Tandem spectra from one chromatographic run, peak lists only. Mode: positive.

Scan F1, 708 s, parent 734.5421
**INTENSE (>25%)** 676.581 677.586
**MODERATE (5-25%)** 731.560 678.591 277.978 675.555 732.608 732.557 730.802 499.216 431.396 658.436 323.188 483.342 204.086 604.517 732.850 360.996 728.497 731.436 405.977 435.327

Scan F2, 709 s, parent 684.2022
**INTENSE (>25%)** 359.028 355.071 341.017 429.089 239.095 360.029
**MODERATE (5-25%)** 299.061 285.009 361.025 225.040 342.020 430.091 281.053 400.985 343.017 221.084 207.031 356.072 418.998 357.065 223.062 431.080

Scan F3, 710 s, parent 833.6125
**INTENSE (>25%)** 833.604 285.094
**MODERATE (5-25%)** 355.070 831.594 831.660 239.092 299.066 773.587 691.484 281.055 774.606 267.089 706.631 829.702 300.061 717.450 391.278 706.968 830.146 369.107 719.468 829.625

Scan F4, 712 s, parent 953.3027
**INTENSE (>25%)** 237.080
**MODERATE (5-25%)** 238.079 239.080 311.096
**FAINT (<5%)** 223.065 299.070

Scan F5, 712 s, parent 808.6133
**INTENSE (>25%)** 750.654 751.657 808.602
**MODERATE (5-25%)** 804.646 566.330 804.608 806.005 805.807 670.508 675.613 381.312 405.306 805.735 602.529 703.626 267.206 632.575 667.464 558.500 683.534 532.406 641.247

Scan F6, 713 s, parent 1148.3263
**INTENSE (>25%)** 371.099 355.069 356.068 429.094 445.119 299.070
**MODERATE (5-25%)** 430.091 359.028 431.092 503.109 373.090 281.052 297.082 956.737 357.055 504.109 295.105 981.068 372.100 415.057 225.040 505.111

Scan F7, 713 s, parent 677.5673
**INTENSE (>25%)** 677.569
**MODERATE (5-25%)** 551.328 675.558 674.591 283.109
**FAINT (<5%)** 421.320 529.501 675.592 607.392 439.219 675.496 225.106 205.138 631.509 397.173 495.302 558.449 229.041 603.355 235.166 495.259 552.329

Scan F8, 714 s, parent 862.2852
**INTENSE (>25%)** 237.079 238.084 859.682
**MODERATE (5-25%)** 621.464 859.626 858.731 828.222 521.233 710.472 369.116 858.681 667.531 804.752 818.645 858.855 859.565 457.105 619.454 691.475 747.526 803.436 806.570

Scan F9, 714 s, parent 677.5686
**INTENSE (>25%)** 677.568
**MODERATE (5-25%)** 675.593 225.113 363.336 674.605 226.980 675.377
**FAINT (<5%)** 265.198 283.225 252.142 296.121 399.204 333.189 495.275 527.444 407.148 496.291 577.519 281.137 578.992 607.380 375.358

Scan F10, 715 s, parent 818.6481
**INTENSE (>25%)** 818.650
**MODERATE (5-25%)** 706.532 750.661 751.655 595.412 707.528 816.544
**FAINT (<5%)** 816.646 708.526 594.406 816.696 530.382 757.579 580.366 661.554 758.647 749.612 752.659 589.442 238.113 219.106 308.151

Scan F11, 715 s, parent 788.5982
**INTENSE (>25%)** 720.607
**MODERATE (5-25%)** 721.615 418.251 354.265 727.818 350.239 419.255 722.609 786.487 788.605 785.619 320.098 673.509 722.666 491.366 377.302 718.818 785.524 421.262 331.228 485.431 772.554

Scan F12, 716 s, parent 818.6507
**INTENSE (>25%)** 818.646
**MODERATE (5-25%)** 706.518 594.401 707.532 750.651 550.409 662.550 334.131
**FAINT (<5%)** 816.673 751.692 661.515 532.397 660.518 390.266 352.155 657.541 751.637 419.275 470.376 788.555 763.829 420.273

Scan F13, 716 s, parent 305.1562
**INTENSE (>25%)** 305.155
**MODERATE (5-25%)** 212.877 233.899 250.130 267.166

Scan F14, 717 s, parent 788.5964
**INTENSE (>25%)** 720.610 721.612 418.253
**MODERATE (5-25%)** 784.628 368.182 786.529 786.005 241.150 722.623 295.155 294.109 419.260 303.198 379.359 519.461 723.620 608.384 769.573 460.359 673.638 368.359 343.269

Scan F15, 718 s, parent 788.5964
**INTENSE (>25%)** 720.607 722.630
**MODERATE (5-25%)** 721.609 603.520 660.601 786.010 231.176 785.832 615.596 465.416 527.374 788.606 539.092 731.493 701.560 785.628 418.259 184.062 716.587 565.478 226.112 575.489

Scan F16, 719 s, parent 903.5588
**INTENSE (>25%)** 901.549 903.551 883.536 884.535 625.261 591.255 901.718 868.543 627.282
**MODERATE (5-25%)** 885.540 592.264 559.233 606.252 576.278 900.713 624.252 541.444 594.274 347.268 235.013 537.251 516.254

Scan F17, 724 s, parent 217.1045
**INTENSE (>25%)** 217.106
**MODERATE (5-25%)** 198.106 192.111 174.101 184.098 215.122 215.157

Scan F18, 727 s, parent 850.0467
**INTENSE (>25%)** 807.998
**MODERATE (5-25%)** 780.556 575.508 847.635 808.991 846.643 781.498 847.687 721.460 261.213 321.207 276.027 603.540 783.457 414.329 371.117 788.507 413.224 398.744 722.494 400.946 778.537

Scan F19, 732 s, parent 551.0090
**INTENSE (>25%)** 423.452 471.995 508.181 431.496 398.461 523.940 402.227 465.772 497.478 406.975 369.968 546.952 480.991 545.972 480.472 421.506 395.473 331.016 377.466 531.053 236.851 534.655

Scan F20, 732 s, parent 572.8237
**INTENSE (>25%)** 282.279 415.975 480.465 453.987 431.501 463.009 397.963 480.984 510.972 528.007 497.472 565.965 271.942 423.451 426.494 471.985 358.758 416.166 451.971 519.981 302.085 537.512

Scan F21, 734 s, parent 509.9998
**INTENSE (>25%)** 424.484 294.965 451.490 259.050 489.806 243.205 386.469 438.390 377.992 256.968 226.881 414.474 198.941 292.043 424.447 297.241 404.062 483.179 415.712 312.960 359.719 322.832

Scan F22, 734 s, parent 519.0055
**INTENSE (>25%)** 395.483 498.504 386.476 451.500 229.920 442.487 202.112 424.491 505.695 480.478 433.726 442.986
**MODERATE (5-25%)** 320.966 349.785 456.710 256.961 488.022 421.833 377.990 236.919 406.457 434.970

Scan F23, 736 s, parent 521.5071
**INTENSE (>25%)** 386.476 424.475 451.495 498.493 395.486 404.494 433.942 480.517 453.954
**MODERATE (5-25%)** 432.485 424.966 454.928 491.501 463.742 390.440 487.744 480.472 433.481 312.969 345.002 265.957 414.483

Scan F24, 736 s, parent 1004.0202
**INTENSE (>25%)** 943.982 944.989 922.006 853.427 856.547 324.898 882.037 892.995 549.309 871.427 790.592 299.202 916.966 782.687 715.856 436.821 463.945 357.114 896.924 995.967
**MODERATE (5-25%)** 206.889 779.639

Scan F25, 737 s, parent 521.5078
**INTENSE (>25%)** 424.475 442.482 451.495 395.485 433.479 330.971 498.490 404.489 327.822 396.001
**MODERATE (5-25%)** 433.937 454.950 321.970 213.147 408.421 509.901 312.967 446.191 339.976 443.491 388.473 337.773

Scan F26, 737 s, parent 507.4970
**INTENSE (>25%)** 395.484 433.945 498.493 430.214 404.986 442.520 423.105 327.300 446.299 299.771 414.486 339.998 442.987 429.339 481.484 368.968 310.879 467.765 241.007 364.822
**MODERATE (5-25%)** 302.822 489.252

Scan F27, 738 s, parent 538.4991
**INTENSE (>25%)** 395.488 404.480 442.488 493.241 250.939 464.847 412.777 266.917 413.062 267.773 431.501 489.496 491.744 356.825 435.771 226.942 333.811 433.491 480.466 240.905
**MODERATE (5-25%)** 214.915 342.830

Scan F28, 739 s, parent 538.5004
**INTENSE (>25%)** 376.014 321.965 493.114 393.175 427.272 498.486 470.486 433.471 451.504 395.478 389.737 403.870 235.864 498.997 396.959 446.819 261.033 346.829 458.677 378.748 473.937 385.462

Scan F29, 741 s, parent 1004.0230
**INTENSE (>25%)** 943.988
**MODERATE (5-25%)** 922.007 945.980 945.020 828.029 516.410 274.949 821.267 532.903 856.297 363.796 639.919 539.673 516.346 819.077 480.330 609.650 477.754 641.633 922.083 792.128 864.019

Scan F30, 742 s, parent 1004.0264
**INTENSE (>25%)** 943.993 944.979
**MODERATE (5-25%)** 264.867 839.445 1001.951 632.683 944.112 385.029 541.753 922.006 690.302 749.010 983.958 915.639 325.103 983.927 565.956 939.401 759.100 962.973 784.491 920.056

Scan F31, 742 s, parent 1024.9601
**INTENSE (>25%)** 1001.948 983.938 985.938 1003.929 1005.966
**MODERATE (5-25%)** 1002.956 984.914 1011.963 1024.966 867.148 1013.974 1011.913 1013.926 899.850 922.005 1014.941 619.209 740.324 843.918 488.809 538.168 899.762

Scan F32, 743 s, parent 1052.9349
**INTENSE (>25%)** 1029.912 1011.905 1047.932 1031.913 922.006 1049.935 1029.965 1030.917 1005.974 1013.897
**MODERATE (5-25%)** 1048.945 1012.910 266.884 677.965 789.999 922.061 328.939 850.957 552.393 714.578 498.757 791.005

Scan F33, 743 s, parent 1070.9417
**INTENSE (>25%)** 1011.901 1029.918 922.008 1049.924 1031.905 1013.900 1012.872 1047.917 1005.973 1012.919 793.196
**MODERATE (5-25%)** 1047.996 1014.928 1011.997 290.916 1066.973 409.336 1030.890 230.891 1048.921 922.990 289.927

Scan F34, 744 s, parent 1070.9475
**INTENSE (>25%)** 1011.895 1031.924 1047.912 921.994 1029.926 621.715 1047.962 993.924 1012.937 1048.915 1049.912
**MODERATE (5-25%)** 771.653 1013.914 923.040 525.183 275.014 786.066 566.962 653.109 895.938 1005.966 1006.241

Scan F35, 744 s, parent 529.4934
**INTENSE (>25%)** 386.478 424.471 335.793 451.489
**MODERATE (5-25%)** 429.871 303.128 433.478 435.267 396.787 452.499 502.743 412.706 484.103 445.201 235.837 507.498 361.244 276.841 413.378 393.122 424.803 480.484

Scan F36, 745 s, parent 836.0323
**INTENSE (>25%)** 836.034 807.999
**MODERATE (5-25%)** 675.987 217.880 694.740 809.005 690.754 299.107 810.003 175.987 586.621 683.026 529.225 790.968 581.761 677.955 546.599 175.109 438.871 743.416 325.055 355.067

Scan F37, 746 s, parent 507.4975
**INTENSE (>25%)** 386.472 433.483 424.488 480.489 453.937 367.796 451.502 415.725 377.981 408.366 395.985 297.130 335.859 489.489 279.949 498.483 406.782 348.188 377.294 442.988 469.226 451.990

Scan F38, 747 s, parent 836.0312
**INTENSE (>25%)** 836.030 808.005 809.007
**MODERATE (5-25%)** 355.069 337.395 654.717 731.498 695.970 675.994 544.697 662.972 693.616 408.307 519.688 382.138 416.043 550.713 654.827 696.355 480.736 673.002 730.633

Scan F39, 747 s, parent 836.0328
**INTENSE (>25%)** 808.001 836.029
**MODERATE (5-25%)** 808.999 751.979 688.066 675.978 641.645 500.744 641.100 694.626 609.812 453.797 608.688 685.802 590.977 596.812 733.750 355.159 809.044 313.021 790.018 814.509

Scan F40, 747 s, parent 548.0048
**INTENSE (>25%)** 454.933 441.497 384.462 453.958 545.966 264.933 377.950 386.473 310.952 432.508 405.828 471.759 476.227 375.451 222.972 376.453 397.947 458.298 385.979 454.179 497.471 249.003

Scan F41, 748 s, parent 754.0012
**INTENSE (>25%)** 711.956 713.952
**MODERATE (5-25%)** 579.939 195.008 517.417 564.721 491.767 545.403 711.903 714.949 272.896 539.921 465.333 389.838 516.709 598.700 407.896 620.592 672.139 696.707 337.211 563.897

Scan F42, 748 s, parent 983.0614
**INTENSE (>25%)** 922.013 923.018
**MODERATE (5-25%)** 737.301 943.988 915.905 396.276 690.694 614.213 765.628 898.908 950.975 848.690 749.037 950.890 790.324 475.768 923.348 822.528 871.443 908.466 872.811 677.968

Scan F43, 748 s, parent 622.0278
**INTENSE (>25%)** 622.023 540.005
**MODERATE (5-25%)** 597.481 385.442 401.796 457.720 546.313 307.000 481.193 221.870 436.933 265.936 541.011 475.999 598.944 435.484 489.581 539.885 524.736 432.940 478.007 540.128

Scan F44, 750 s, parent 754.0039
**INTENSE (>25%)** 711.952
**MODERATE (5-25%)** 713.943 712.962 550.200 360.016 604.605 448.843 182.990 523.922 552.893 608.650 208.953 463.832 469.927 603.604 508.878
**FAINT (<5%)** 579.946 714.186 678.671 714.959 234.895 543.272

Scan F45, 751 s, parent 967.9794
**INTENSE (>25%)** 922.007
**MODERATE (5-25%)** 790.025 291.927 902.004 793.112 655.224 731.973 442.481 768.044 950.472 572.735 789.975 949.924 922.999 863.914 881.987 927.568 677.988 700.689 789.931 766.019 848.881

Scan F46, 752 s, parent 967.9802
**INTENSE (>25%)** 922.009 923.021 789.987
**MODERATE (5-25%)** 950.464 696.717 579.861 432.896 901.990 812.374 448.438 924.001 489.808 814.357 760.232 936.624 790.997 790.942 933.816 519.501 808.109 928.946 727.487

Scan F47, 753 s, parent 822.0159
**INTENSE (>25%)** 822.011 663.672 748.615
**MODERATE (5-25%)** 487.510 316.803 627.186 588.701 727.371 319.846 465.968 482.723 611.829 425.951 440.932 693.989 481.892 672.537 660.013 604.801 439.692 686.835 689.898

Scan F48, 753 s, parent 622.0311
**INTENSE (>25%)** 622.028
**MODERATE (5-25%)** 539.999 398.942 291.939 475.997 257.870 213.178 198.983 393.970 520.008 413.982 365.808 455.988 478.000 420.786 554.683 558.035 559.017 324.844 466.131 522.917 540.995

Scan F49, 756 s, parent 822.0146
**INTENSE (>25%)** 822.008
**MODERATE (5-25%)** 589.044 309.361 329.993 299.932 731.746 508.784 729.913 616.916 417.905 581.930 758.742 463.001 624.785 576.986 627.095 693.962 745.983 540.009 606.727 752.756 735.773

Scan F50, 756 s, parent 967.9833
**INTENSE (>25%)** 922.012 901.978 923.002
**MODERATE (5-25%)** 882.780 438.358 403.024 567.969 747.707 233.159 488.842 950.953 657.795 675.898 469.552 776.716 789.982 853.792 951.974 433.943 786.702 925.934 496.170

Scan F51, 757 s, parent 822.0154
**INTENSE (>25%)** 822.016 693.953
**MODERATE (5-25%)** 764.428 627.315 545.873 580.713 614.624 818.373 696.774 784.431 534.934 502.793 719.044 453.939 553.806 576.852 686.840 586.888 673.181 506.861 488.877

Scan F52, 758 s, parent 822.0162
**INTENSE (>25%)** 822.020 620.909
**MODERATE (5-25%)** 226.897 330.965 760.455 583.390 529.809 496.875 569.009 662.205 668.561 689.859 747.596 458.815 616.808 785.368 510.832 331.973 667.003 693.938

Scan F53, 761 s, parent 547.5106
**INTENSE (>25%)** 431.497 450.735 453.939 345.297 319.945 423.078 528.769 301.208 485.159 442.972 482.989 292.871 545.979 480.496 459.152

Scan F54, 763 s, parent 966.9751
**INTENSE (>25%)** 922.010
**MODERATE (5-25%)** 782.962 379.100 948.981 717.807 950.963 852.749 575.840 717.997 354.932 924.047 910.529 950.225 808.868 705.760 716.726 905.047 670.919 907.931 923.036 843.851 874.652

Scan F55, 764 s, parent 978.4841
**INTENSE (>25%)** 922.009
**MODERATE (5-25%)** 437.084 631.877 301.068 634.378 573.788 915.907 953.985 763.135 660.882 780.627 804.818 948.969 923.004 882.804 886.047 849.115 907.015
**FAINT (<5%)** 926.614 784.823

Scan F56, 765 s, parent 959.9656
**INTENSE (>25%)** 957.991
**MODERATE (5-25%)** 850.991 393.972 415.085 507.515 807.980 442.804 433.493 924.003 570.729 774.374 822.489 588.122 897.926 922.004 609.260 706.973 800.633 744.963 799.913 790.983 766.662

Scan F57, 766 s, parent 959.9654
**INTENSE (>25%)** 958.000
**MODERATE (5-25%)** 730.684 681.607 901.993 922.006 387.792 636.175 397.337 789.242 780.919 788.012 756.608 630.954 791.083 445.245 640.752 786.512 189.996 266.794 704.618 752.673 955.985

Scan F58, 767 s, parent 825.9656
**INTENSE (>25%)** 825.969
**MODERATE (5-25%)** 822.013
**FAINT (<5%)** 308.161 465.949 421.920 697.874 602.202 307.898 555.100 286.953 648.687 619.697 528.807 693.947 681.836 582.911 590.331 600.833 337.905 690.022 303.966 595.866

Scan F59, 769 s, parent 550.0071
**INTENSE (>25%)** 442.482 441.525 442.782 487.151 362.870 424.486 508.983 330.961 397.959 469.989 343.936 372.895 513.230 331.226 545.980 491.407
**MODERATE (5-25%)** 462.975

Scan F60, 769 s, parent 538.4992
**INTENSE (>25%)** 357.975 426.872 433.474 450.068 480.846 377.467 395.976 362.960 453.951 321.856 535.415 442.970 237.006 397.923 368.957 534.997 349.978 409.917 501.079

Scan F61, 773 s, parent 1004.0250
**INTENSE (>25%)** 943.995 944.997
**MODERATE (5-25%)** 480.477 540.047 888.814
**FAINT (<5%)** 837.767 880.998 483.328 921.997 995.938 815.154 468.306 199.060 922.044 758.672 807.631 838.039 909.582

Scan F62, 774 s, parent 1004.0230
**INTENSE (>25%)** 943.988
**MODERATE (5-25%)** 945.001 945.997 694.775 823.077 698.944
**FAINT (<5%)** 309.207 923.007 592.907 877.526 552.497 694.930 664.119

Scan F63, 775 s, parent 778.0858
**INTENSE (>25%)** 693.983
**MODERATE (5-25%)** 695.011 589.795 408.906 543.184 378.837 483.007 454.917 669.671 666.802 552.756 731.660 733.950 556.944 680.713 685.756 635.670 679.701 595.630

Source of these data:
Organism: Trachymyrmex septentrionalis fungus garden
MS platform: maXis
Extract: dichloromethane/methanol
Method: C18 reversed phase, ESI, maXis Q-TOF
Material: fungus garden
Data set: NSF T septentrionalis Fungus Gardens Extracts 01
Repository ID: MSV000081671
